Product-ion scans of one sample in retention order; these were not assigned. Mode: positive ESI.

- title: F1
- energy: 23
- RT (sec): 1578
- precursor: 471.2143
|m/z|Relative|
|---:|---:|
|86.1010|18|
|115.9666|21|
|213.1018|18|
|228.0531|17|
|334.8400|21|
|471.2163|100|
//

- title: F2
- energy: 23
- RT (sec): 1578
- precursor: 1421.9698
|m/z|Relative|
|---:|---:|
|180.1510|12|
|441.2171|13|
|823.2752|14|
|827.2932|15|
|1380.7349|13|
|1421.9832|100|
//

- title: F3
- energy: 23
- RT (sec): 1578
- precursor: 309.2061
|m/z|Relative|
|---:|---:|
|95.9931|98|
|108.1184|92|
|225.7834|100|
|232.2049|90|
//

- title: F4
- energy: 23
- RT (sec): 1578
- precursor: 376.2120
|m/z|Relative|
|---:|---:|
|79.9505|85|
|88.9781|100|
|150.1662|96|
|175.0070|84|
|199.1144|76|
|236.7901|79|
//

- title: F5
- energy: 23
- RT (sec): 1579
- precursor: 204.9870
|m/z|Relative|
|---:|---:|
|88.9780|13|
|131.0038|8|
|152.9541|9|
|160.0388|9|
|204.9870|100|
//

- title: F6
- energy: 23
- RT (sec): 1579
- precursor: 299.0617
|m/z|Relative|
|---:|---:|
|58.0308|30|
|73.0841|28|
|101.9116|33|
|212.0144|33|
|225.1276|57|
|236.9458|37|
|299.0614|100|
//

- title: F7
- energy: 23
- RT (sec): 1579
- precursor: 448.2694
|m/z|Relative|
|---:|---:|
|74.9943|70|
|124.0206|73|
|278.0936|72|
|377.0251|100|
//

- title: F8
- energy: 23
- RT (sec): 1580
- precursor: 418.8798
|m/z|Relative|
|---:|---:|
|100.8552|75|
|158.1984|83|
|246.1627|89|
|284.8476|93|
|335.6707|100|
|373.3814|78|
//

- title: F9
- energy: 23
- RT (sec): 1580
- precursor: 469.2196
|m/z|Relative|
|---:|---:|
|84.0825|19|
|107.9154|19|
|203.0679|17|
|379.9557|22|
|385.9070|20|
|469.2190|100|
//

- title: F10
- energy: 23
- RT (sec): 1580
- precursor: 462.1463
|m/z|Relative|
|---:|---:|
|80.8961|64|
|104.0479|72|
|402.1879|71|
|412.0961|77|
|450.4651|100|
//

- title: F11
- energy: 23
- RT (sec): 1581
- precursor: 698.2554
|m/z|Relative|
|---:|---:|
|88.0259|100|
|188.0439|76|
|289.0282|91|
|314.0087|80|
|662.3563|96|
//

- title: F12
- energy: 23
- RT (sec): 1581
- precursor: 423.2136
|m/z|Relative|
|---:|---:|
|86.0950|5|
|89.8600|5|
|128.9980|5|
|134.1050|5|
|386.9135|5|
|423.2140|100|
//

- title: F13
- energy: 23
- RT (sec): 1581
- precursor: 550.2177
|m/z|Relative|
|---:|---:|
|60.0782|46|
|105.9073|50|
|202.0889|100|
|202.9570|62|
//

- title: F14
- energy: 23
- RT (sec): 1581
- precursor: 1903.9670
|m/z|Relative|
|---:|---:|
|168.6225|61|
|169.8789|69|
|442.1306|63|
|1376.5817|82|
|1386.0371|100|
//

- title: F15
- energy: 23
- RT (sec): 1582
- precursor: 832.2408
|m/z|Relative|
|---:|---:|
|88.9783|7|
|142.1446|6|
|219.7735|7|
|221.0856|11|
|225.0441|6|
|239.0949|20|
|281.0517|12|
|284.7644|6|
|295.1031|8|
|299.0612|31|
|307.3761|7|
|340.3548|6|
|355.0699|100|
|359.0280|14|
|415.0365|14|
|429.0892|16|
|456.3802|7|
|509.7788|6|
|623.1590|6|
|654.2767|6|
//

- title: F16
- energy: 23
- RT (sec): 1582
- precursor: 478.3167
|m/z|Relative|
|---:|---:|
|52.6165|75|
|63.5320|88|
|97.8146|69|
|114.2747|100|
|119.3233|77|
|131.1870|81|
|137.7331|79|
|175.3538|71|
|292.0811|78|
|434.3000|77|
//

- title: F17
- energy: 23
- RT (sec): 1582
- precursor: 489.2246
|m/z|Relative|
|---:|---:|
|105.0250|3|
|220.8686|4|
|282.7938|4|
|338.8102|4|
|383.6952|4|
|489.2249|100|
//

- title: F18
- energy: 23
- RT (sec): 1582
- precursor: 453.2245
|m/z|Relative|
|---:|---:|
|227.1599|17|
|265.1501|14|
|281.0967|16|
|453.2242|100|
//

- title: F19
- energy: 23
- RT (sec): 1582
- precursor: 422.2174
|m/z|Relative|
|---:|---:|
|52.5368|76|
|69.3533|100|
|75.1490|81|
|112.8030|87|
|150.5023|88|
|150.6741|81|
|153.7200|85|
|156.4223|94|
|167.6921|77|
|195.7356|71|
|252.3197|81|
|380.2990|98|
|400.0063|94|
//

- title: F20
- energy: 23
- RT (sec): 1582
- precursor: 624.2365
|m/z|Relative|
|---:|---:|
|70.6080|82|
|83.2683|100|
|87.4824|100|
|103.2062|89|
|114.9688|81|
|130.8123|81|
|133.7238|84|
|166.4515|89|
|182.9797|95|
|619.5328|88|
//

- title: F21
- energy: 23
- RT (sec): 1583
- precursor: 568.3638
|m/z|Relative|
|---:|---:|
|64.0150|93|
|133.9194|100|
|203.0701|92|
|240.8293|86|
|244.9297|89|
|254.9579|85|
|351.1931|86|
|421.8905|88|
|447.6588|100|
|475.1363|100|
|563.5449|97|
//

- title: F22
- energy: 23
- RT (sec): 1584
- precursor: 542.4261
|m/z|Relative|
|---:|---:|
|154.1084|94|
|425.7676|100|
|484.5455|92|
|525.4016|89|
//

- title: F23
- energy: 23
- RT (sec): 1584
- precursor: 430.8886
|m/z|Relative|
|---:|---:|
|53.0704|25|
|222.0325|24|
|246.2222|25|
|284.0569|22|
|310.9138|26|
|360.0270|37|
|361.0268|100|
//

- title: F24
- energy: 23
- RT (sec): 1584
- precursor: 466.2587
|m/z|Relative|
|---:|---:|
|110.9064|86|
|126.9842|100|
|161.9153|85|
|314.3292|86|
|332.2513|98|
//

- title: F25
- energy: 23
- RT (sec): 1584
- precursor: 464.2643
|m/z|Relative|
|---:|---:|
|51.9600|89|
|65.9663|82|
|83.0152|77|
|88.9780|100|
|114.0802|76|
|155.8331|72|
|255.9678|72|
|277.9821|83|
|301.1525|78|
|359.1735|79|
//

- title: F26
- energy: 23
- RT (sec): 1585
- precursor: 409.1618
|m/z|Relative|
|---:|---:|
|65.0248|9|
|67.9258|12|
|68.8855|11|
|88.9781|12|
|112.9222|10|
|129.8812|12|
|177.8992|10|
|202.0658|19|
|250.0820|9|
|353.7661|11|
|409.1623|100|
//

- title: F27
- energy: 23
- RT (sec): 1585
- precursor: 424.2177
|m/z|Relative|
|---:|---:|
|78.0598|12|
|78.9673|13|
|80.8897|17|
|90.9602|14|
|109.1254|13|
|157.8331|13|
|158.9557|14|
|160.9729|14|
|214.9861|15|
|354.8555|14|
|424.2177|100|
//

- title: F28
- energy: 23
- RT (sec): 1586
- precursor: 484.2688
|m/z|Relative|
|---:|---:|
|89.0598|17|
|113.9903|15|
|163.9378|16|
|342.8489|14|
|467.3584|21|
|477.7923|15|
|484.2745|100|
//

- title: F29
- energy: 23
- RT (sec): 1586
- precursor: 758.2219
|m/z|Relative|
|---:|---:|
|112.0162|3|
|114.9517|3|
|138.0129|3|
|149.0451|10|
|167.0556|12|
|184.0729|4|
|221.0842|15|
|225.0434|11|
|239.0951|24|
|281.0509|30|
|291.3590|4|
|295.1033|9|
|299.0616|100|
|329.4086|4|
|341.0188|7|
|355.0698|42|
|359.0284|43|
|369.1218|5|
|396.9109|3|
|415.0365|45|
|429.0887|59|
|503.1069|49|
|660.8434|3|
|758.2205|9|
//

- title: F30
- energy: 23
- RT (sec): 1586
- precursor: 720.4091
|m/z|Relative|
|---:|---:|
|81.0351|87|
|86.9263|100|
|91.8653|75|
|164.8411|79|
|165.9943|77|
|203.8930|82|
|230.1556|73|
|250.9911|82|
|405.2004|90|
|411.7157|80|
|431.7712|97|
|445.4598|77|
|475.9654|74|
//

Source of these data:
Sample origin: Homo sapiens
MS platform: Thermo Orbitrap Exploris 240
Material: cultured fibroblast cells
Time: 48 hours post infection
Strain: HFF-hTERT fibroblasts
Treatment: mock infection
This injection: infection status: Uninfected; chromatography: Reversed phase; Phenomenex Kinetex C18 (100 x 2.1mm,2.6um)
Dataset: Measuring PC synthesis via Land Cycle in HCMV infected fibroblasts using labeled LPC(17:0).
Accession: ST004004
